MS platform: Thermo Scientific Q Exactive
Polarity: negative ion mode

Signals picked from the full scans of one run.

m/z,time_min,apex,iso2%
281.248,17.24,8.5e4,-
138.067,17.24,8.4e4,-
150.056,17.24,8.0e4,-
82.041,17.24,7.8e4,-
91.030,17.24,7.6e4,-
211.097,17.24,7.5e4,-
297.243,17.24,7.3e4,-
138.056,17.24,7.2e4,-
128.072,17.24,7.1e4,-
147.067,17.24,7.1e4,-
181.062,17.24,6.6e4,-
158.090,17.24,6.1e4,-
201.113,17.24,5.1e4,-
125.024,17.24,5.0e4,-
191.108,17.24,4.7e4,-
232.082,17.24,4.6e4,-
177.092,17.24,3.9e4,-
97.029,17.24,3.9e4,-
154.087,17.24,3.8e4,-
193.108,17.24,3.3e4,-
156.067,17.24,3.2e4,-
161.035,17.24,3.1e4,-
180.066,17.24,2.9e4,-
96.939,17.25,1.1e5,-
119.077,17.25,8.6e4,-
312.891,17.27,8.1e4,-
138.980,17.27,3.5e4,-
138.031,17.27,2.6e4,-
131.091,17.28,2.1e5,-
121.041,17.28,4.3e4,-
316.888,17.28,3.0e4,-
118.051,17.29,1.6e5,-
124.052,17.29,1.2e5,-
235.181,17.29,1.2e5,-
114.056,17.29,8.8e4,-
117.075,17.29,8.7e4,-
119.049,17.29,4.7e4,-
145.098,17.29,4.5e4,-
122.042,17.29,4.0e4,-
89.051,17.29,3.8e4,-
168.103,17.29,3.0e4,-
154.051,17.29,2.8e4,-
159.030,17.29,2.7e4,-
426.889,17.30,5.0e4,-
176.944,17.30,6.0e4,-
158.082,17.31,9.8e4,-
172.098,17.31,6.7e4,-
148.044,17.31,5.1e4,-
194.068,17.31,3.8e4,-
225.098,17.31,3.6e4,-
146.082,17.31,3.3e4,-
149.047,17.31,3.1e4,-
92.011,17.32,2.0e5,-
105.019,17.32,2.0e5,-
185.093,17.32,1.3e5,-
146.046,17.32,1.2e5,-
169.098,17.32,1.1e5,-
139.051,17.32,8.8e4,-
195.087,17.32,5.5e4,-
168.066,17.32,4.8e4,-
256.950,17.32,4.7e4,-
167.082,17.32,4.6e4,-
243.098,17.32,4.4e4,-
140.035,17.32,3.9e4,-
76.012,17.32,3.9e4,-
134.097,17.32,3.8e4,-
157.062,17.32,3.5e4,-
169.062,17.32,3.4e4,-
149.072,17.32,3.3e4,-
136.052,17.32,2.8e4,-
257.114,17.32,2.7e4,-
149.065,17.32,2.7e4,-
118.993,17.33,1.9e5,-
408.879,17.33,3.3e4,-
146.063,17.34,2.2e5,-
346.260,17.34,1.5e5,-
389.291,17.34,9.8e4,-
352.213,17.34,9.2e4,-
145.067,17.34,6.1e4,-
152.083,17.34,5.2e4,-
175.072,17.34,4.6e4,-
189.088,17.34,4.0e4,-
223.102,17.34,3.2e4,-
172.061,17.34,3.1e4,-
254.921,17.34,2.9e4,-
166.098,17.34,2.9e4,-
274.880,17.36,3.6e4,-
315.254,17.36,2.9e4,-
338.887,17.37,3.3e4,-
98.967,17.38,1.7e5,-
96.939,17.38,1.1e5,-
94.990,17.38,6.7e4,-
132.946,17.38,4.6e4,-
356.898,17.39,5.6e4,-
155.064,17.40,5.3e4,-
97.000,17.41,1.1e5,-
91.029,17.41,3.1e4,-
182.988,17.42,3.0e4,-
152.046,17.45,3.1e4,-
92.011,17.46,2.6e5,-
